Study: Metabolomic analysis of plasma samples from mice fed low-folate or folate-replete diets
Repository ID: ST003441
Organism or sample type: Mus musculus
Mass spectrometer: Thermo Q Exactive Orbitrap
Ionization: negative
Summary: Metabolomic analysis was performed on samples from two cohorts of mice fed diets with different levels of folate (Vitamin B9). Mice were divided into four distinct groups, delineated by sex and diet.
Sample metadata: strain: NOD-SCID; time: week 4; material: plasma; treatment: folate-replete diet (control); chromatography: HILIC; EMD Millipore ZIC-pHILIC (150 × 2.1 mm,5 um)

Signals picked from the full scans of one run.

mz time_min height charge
91.022 0.29 7.4e5 -
94.981 0.33 2.9e6 1
94.981 0.66 3.1e6 -
172.958 0.94 6.0e5 -
91.022 0.98 6.9e5 -
94.981 1.18 3.2e6 -
172.958 1.20 5.9e5 -
91.022 1.36 6.6e5 -
172.958 1.43 6.2e5 -
366.015 1.49 7.8e5 2
296.086 1.51 1.4e6 2
297.085 1.51 9.9e5 2
367.013 1.51 6.0e5 2
465.305 1.53 2.1e6 1
627.503 1.54 2.7e6 1
857.526 1.54 2.6e6 1
654.306 1.54 2.0e6 1
278.226 1.54 1.4e6 2
484.306 1.54 1.2e6 1
736.524 1.54 7.0e5 1
557.460 1.56 1.9e6 1
945.362 1.56 1.8e6 1
559.476 1.56 1.2e6 1
555.444 1.56 9.3e5 1
282.281 1.56 7.5e5 -
312.292 1.58 2.3e6 1
883.541 1.58 1.4e6 1
284.260 1.58 9.8e5 1
885.556 1.60 9.4e6 1
842.563 1.60 7.4e6 1
892.577 1.60 9.1e5 1
859.539 1.60 9.0e5 -
816.545 1.60 8.0e5 1
840.547 1.60 7.4e5 1
429.375 1.60 6.1e5 1
866.562 1.62 6.1e6 1
845.581 1.62 2.0e6 -
311.296 1.62 1.1e6 -
870.593 1.64 2.7e6 1
325.185 1.64 1.8e6 1
293.177 1.64 9.9e5 -
355.265 1.64 7.9e5 -
762.514 1.64 7.5e5 1
337.312 1.64 6.7e5 1
861.557 1.64 6.3e5 1
332.268 1.64 6.0e5 -
281.236 1.64 5.5e5 -
309.281 1.66 7.6e6 1
307.265 1.66 3.8e6 1
305.241 1.66 5.4e5 -
283.265 1.68 3.6e7 1
327.234 1.68 2.7e7 1
818.561 1.68 1.5e7 1
329.249 1.68 5.0e6 1
846.594 1.68 4.7e6 1
844.577 1.68 4.1e6 -
311.169 1.68 2.2e6 -
90.954 1.68 7.7e5 -
339.201 1.68 6.4e5 1
298.944 1.70 5.1e6 -
265.148 1.70 4.3e6 1
331.265 1.70 2.0e6 -
887.565 1.70 1.9e6 1
894.593 1.70 1.3e6 1
295.265 1.70 9.3e5 -
697.485 1.70 7.4e5 1
756.560 1.70 6.9e5 -
279.234 1.72 2.4e8 1
281.249 1.72 2.1e8 1
303.234 1.72 2.4e7 1
305.249 1.72 8.3e6 1
267.233 1.72 2.4e6 1
278.249 1.72 1.0e6 -
297.154 1.72 9.3e5 -
833.524 1.72 8.0e5 -
222.163 1.72 6.8e5 -
255.233 1.74 2.5e8 1
277.218 1.74 4.1e7 1
374.246 1.74 8.6e6 1
301.218 1.74 3.3e6 1
269.249 1.74 1.7e6 1
299.260 1.74 1.6e6 -
507.274 1.74 1.0e6 1
265.218 1.74 7.7e5 -
239.202 1.74 5.4e5 -
447.135 1.74 5.2e5 -
253.218 1.75 9.9e7 1
280.265 1.75 3.6e6 -
344.155 1.75 2.8e6 1
241.218 1.75 2.6e6 1
251.202 1.75 2.4e6 1
281.266 1.75 1.8e6 -
249.186 1.75 1.4e6 1
291.626 1.75 9.3e5 -
610.376 1.75 5.1e5 1
227.202 1.77 3.6e7 1
225.187 1.77 9.4e6 1
297.244 1.77 2.5e6 1
235.171 1.77 1.4e6 -
267.197 1.77 8.6e5 -
209.155 1.77 6.8e5 -
239.060 1.77 5.7e5 -
275.202 1.77 5.5e5 -
445.333 1.77 5.3e5 -
213.186 1.77 5.3e5 -
223.171 1.79 5.7e6 1
237.150 1.79 5.2e6 1
237.186 1.79 3.9e6 1
524.279 1.79 2.8e6 -
295.229 1.79 1.7e6 1
221.155 1.79 1.6e6 -
291.070 1.79 1.3e6 1
461.268 1.79 1.0e6 1
542.327 1.79 9.2e5 -
248.081 1.79 7.9e5 -
522.357 1.79 7.5e5 -
577.377 1.79 6.1e5 -
293.213 1.79 6.0e5 -
417.302 1.79 5.8e5 -
566.328 1.79 5.4e5 1
584.359 1.81 1.5e7 1
628.329 1.81 6.7e6 1
199.171 1.81 6.3e6 1
437.269 1.81 3.7e6 1
271.228 1.81 3.2e6 1
239.166 1.81 3.2e6 1
606.344 1.81 3.1e6 1
291.125 1.81 2.9e6 -
241.182 1.81 2.7e6 1
197.155 1.81 2.3e6 1
269.213 1.81 1.6e6 1
463.284 1.81 8.9e5 -
579.392 1.81 7.1e5 -
488.279 1.81 5.6e5 1
608.359 1.81 5.3e5 -
458.240 1.81 5.1e5 -
195.139 1.83 2.0e6 1
215.166 1.83 1.1e6 1
385.224 1.83 1.0e6 -
213.150 1.85 2.1e6 1
243.197 1.85 1.2e6 1
193.091 1.85 9.5e5 -
525.282 1.85 9.2e5 -
313.239 1.85 8.7e5 -
483.253 1.85 6.0e5 -
582.344 1.87 1.4e7 1
604.327 1.87 1.1e7 1
480.310 1.87 1.7e6 -
185.155 1.87 1.4e6 1
619.292 1.87 1.1e6 1
478.295 1.87 9.1e5 1
630.340 1.87 7.1e5 -
251.166 1.87 6.0e5 -
453.283 1.87 5.9e5 -
457.237 1.89 1.9e6 -
481.237 1.89 1.0e6 -
183.139 1.89 8.5e5 -
180.019 1.89 6.4e5 -
580.328 1.91 3.7e7 1
171.139 1.91 1.0e7 -
433.237 1.91 8.8e6 1
500.279 1.91 3.0e6 1
193.124 1.91 1.4e6 1
460.259 1.91 1.3e6 -
226.145 1.91 1.0e6 1
602.311 1.91 5.7e5 -
435.253 1.93 6.0e6 1
169.124 1.93 3.8e6 1
476.279 1.93 3.3e6 1
459.253 1.93 2.3e6 -
452.279 1.93 2.2e6 -
494.326 1.93 2.1e6 1
518.326 1.93 1.5e6 1
187.134 1.93 1.2e6 -
253.145 1.93 8.0e5 -
152.996 1.93 7.7e5 -
407.221 1.93 5.9e5 -
498.291 1.93 5.6e5 -
556.328 1.95 4.7e7 1
157.124 1.95 1.8e7 1
409.237 1.95 1.2e7 1
165.041 1.95 2.3e6 -
554.312 1.95 1.7e6 1
167.108 1.95 1.5e6 1
464.278 1.95 9.4e5 1
185.119 1.95 7.7e5 -
307.065 1.95 6.7e5 1
270.208 1.95 6.7e5 -
928.575 1.95 5.5e5 -
520.342 1.95 5.3e5 -
468.250 1.95 5.1e5 1
172.143 1.97 1.1e6 -
359.191 1.97 9.4e5 1
165.092 1.98 5.8e6 1
222.114 1.98 9.1e5 -
221.082 2.00 8.0e5 -
143.108 2.02 1.4e7 1
155.108 2.04 1.2e6 -
200.130 2.06 2.2e6 1
213.093 2.08 6.0e5 -
242.177 2.10 2.5e7 1
198.114 2.10 3.2e6 1
583.258 2.10 5.3e5 1
141.092 2.12 1.2e6 -
129.092 2.14 1.5e7 1
391.286 2.14 8.6e5 1
514.285 2.14 6.9e5 1
171.103 2.16 1.5e6 1
159.103 2.16 1.0e6 1
187.007 2.16 7.8e5 -
285.208 2.16 6.9e5 -
228.161 2.18 2.4e6 1
378.243 2.18 1.9e6 1
237.125 2.18 1.4e6 1
283.192 2.18 1.0e6 1
153.020 2.18 5.6e5 -
129.056 2.20 2.0e7 1
115.077 2.20 1.3e7 1
300.183 2.20 4.3e6 1
309.102 2.20 2.8e6 1
300.194 2.20 2.2e6 1
257.176 2.20 2.2e6 1
407.281 2.20 2.1e6 1
242.140 2.20 1.1e6 -
255.161 2.20 8.8e5 1
281.176 2.20 8.6e5 -
825.740 2.20 7.9e5 3
214.145 2.20 7.4e5 -
128.085 2.20 5.5e5 -
269.176 2.20 5.1e5 -
216.088 2.21 7.1e6 1
128.036 2.21 2.1e6 -
241.145 2.21 7.3e5 -
206.083 2.27 1.6e6 1
222.027 2.43 2.1e6 -
172.992 2.47 3.0e7 1
91.022 2.57 1.5e6 1
131.072 2.64 9.2e5 1
192.067 2.70 3.5e6 1
158.083 2.70 5.2e5 -
202.073 2.80 1.0e6 -
115.040 2.82 3.7e6 1
156.031 2.82 5.3e5 -
101.061 2.92 1.1e6 -
279.996 2.98 8.4e5 1
125.036 3.00 8.0e5 1
166.055 3.02 2.6e6 -
178.051 3.02 1.9e6 1
190.055 3.02 9.2e5 1
121.030 3.08 3.7e6 1
217.018 3.08 5.4e5 1
245.094 3.16 5.8e5 1
117.056 3.24 2.5e6 1
166.055 3.26 2.8e6 -
202.052 3.45 1.9e6 1
124.992 3.47 1.5e6 1
166.055 3.55 2.7e6 -
183.067 3.55 5.4e5 1
87.045 3.59 8.7e5 1
94.981 3.61 3.6e6 -
261.044 3.91 5.5e5 1
279.996 3.93 4.1e6 1
111.020 3.93 8.8e5 1
166.055 4.03 2.9e6 -
204.067 4.05 2.5e6 1
212.003 4.09 3.8e7 1
179.035 4.13 1.6e6 1
166.055 4.17 3.0e6 -
121.030 4.17 5.1e5 -
94.981 4.19 3.8e6 -
103.040 4.21 3.9e6 -
146.909 4.21 5.7e5 -
222.078 4.21 5.4e5 1
103.040 4.29 4.2e6 1
146.909 4.31 1.0e6 1
87.009 4.39 9.6e6 1
87.009 4.45 1.1e7 1
94.981 4.47 3.5e6 -
166.055 4.47 3.0e6 -
128.036 4.66 2.3e6 1
218.104 4.70 1.9e6 1
112.052 4.70 9.3e5 1
164.072 4.76 1.4e6 -
91.022 4.82 7.9e5 -
166.018 4.86 7.4e5 -
165.075 4.90 8.6e5 -
111.020 5.02 2.2e6 1
408.142 5.02 1.3e6 1
164.072 5.04 1.4e7 1
243.063 5.04 1.2e6 -
418.169 5.04 5.6e5 1
174.099 5.06 6.8e6 -
147.046 5.06 6.9e5 1
166.018 5.08 5.0e6 1
173.096 5.08 5.3e5 -
245.078 5.12 5.2e5 1
181.051 5.14 3.4e6 1
196.029 5.24 1.6e6 1
166.055 5.26 2.9e6 -
91.040 5.36 1.2e6 1
103.040 5.39 2.2e6 1
172.958 5.41 7.9e5 -
130.088 5.43 7.2e5 -
89.025 5.49 5.5e6 -
137.105 5.51 1.1e6 -
201.058 5.59 8.2e5 -
132.868 5.59 6.9e5 -
170.997 5.59 5.3e5 -
189.058 5.63 6.8e5 1
825.739 5.63 5.9e5 1
89.025 5.65 1.9e8 1
298.990 5.67 5.3e5 -
270.976 5.69 6.4e6 -
269.979 5.69 1.6e6 -
348.954 5.69 6.0e5 -
130.088 5.71 2.6e7 1
137.105 5.71 4.8e6 -
89.047 5.71 1.8e6 -
271.975 5.71 6.5e5 -
366.964 5.71 6.2e5 -
223.799 5.71 5.8e5 -
288.987 5.73 3.0e6 -
287.990 5.73 8.6e5 -
89.025 5.77 5.2e8 -
192.998 5.77 1.1e6 -
187.042 5.78 1.6e8 1
186.046 5.78 3.9e7 1
221.013 5.78 3.6e6 -
89.002 5.84 2.2e6 -
187.049 5.84 2.1e6 -
189.046 5.84 1.9e6 -
187.034 5.84 1.1e6 -
89.017 5.84 5.4e5 -
115.021 5.86 1.9e6 -
89.025 5.88 6.6e8 1
90.028 5.88 2.3e7 1
71.014 5.88 5.3e5 -
87.009 5.90 1.8e6 -
187.051 5.90 7.8e5 -
114.024 5.90 5.2e5 -
166.055 5.92 3.5e6 -
89.046 5.92 1.9e6 -
89.030 5.92 1.1e6 -
89.035 5.92 7.7e5 -
89.048 5.92 6.4e5 -
89.031 5.92 6.2e5 -
89.028 5.94 4.4e6 -
89.028 5.94 1.8e6 -
89.025 6.00 2.1e8 -
103.040 6.00 1.9e6 1
201.058 6.00 7.5e5 -
91.022 6.03 7.4e5 -
103.040 6.07 1.1e6 1
114.936 6.09 5.4e5 -
130.088 6.17 1.6e7 1
137.105 6.17 4.9e6 -
267.074 6.21 1.5e7 1
135.032 6.21 3.1e6 1
89.025 6.23 3.7e7 -
289.056 6.23 5.3e5 1
148.044 6.25 1.1e6 -
196.073 6.27 1.1e6 1
148.044 6.31 3.0e6 -
119.035 6.33 6.9e5 -
134.049 6.35 5.3e5 -
111.020 6.38 2.0e6 1
128.036 6.40 1.3e7 1
148.044 6.40 4.3e6 -
155.010 6.40 2.2e6 1
154.058 6.40 2.0e6 -
149.046 6.40 8.7e5 1
886.560 6.40 5.5e5 -
116.051 6.42 6.7e5 -
203.083 6.44 2.6e7 1
132.868 6.44 1.4e6 -
134.865 6.44 1.1e6 -
139.052 6.44 6.0e5 -
377.049 6.46 1.6e6 1
429.155 6.46 9.0e5 1
414.171 6.46 6.0e5 1
225.065 6.48 8.0e5 1
302.001 6.48 7.3e5 1
170.997 6.50 5.7e5 -
408.091 6.52 6.3e5 1
89.025 6.54 1.2e7 -
163.062 6.66 1.3e6 -
166.055 6.68 3.2e6 -
124.992 6.70 2.3e6 -
187.073 6.70 1.3e6 1
89.025 6.74 7.7e6 -
242.079 6.74 7.7e5 1
128.036 6.78 5.1e5 -
137.036 6.82 1.4e6 -
124.992 6.83 2.9e7 1
146.046 6.83 1.0e6 1
223.028 6.83 6.5e5 -
163.062 6.85 2.4e7 1
119.035 6.85 3.0e6 1
327.131 6.85 1.8e6 1
291.090 6.85 7.2e5 1
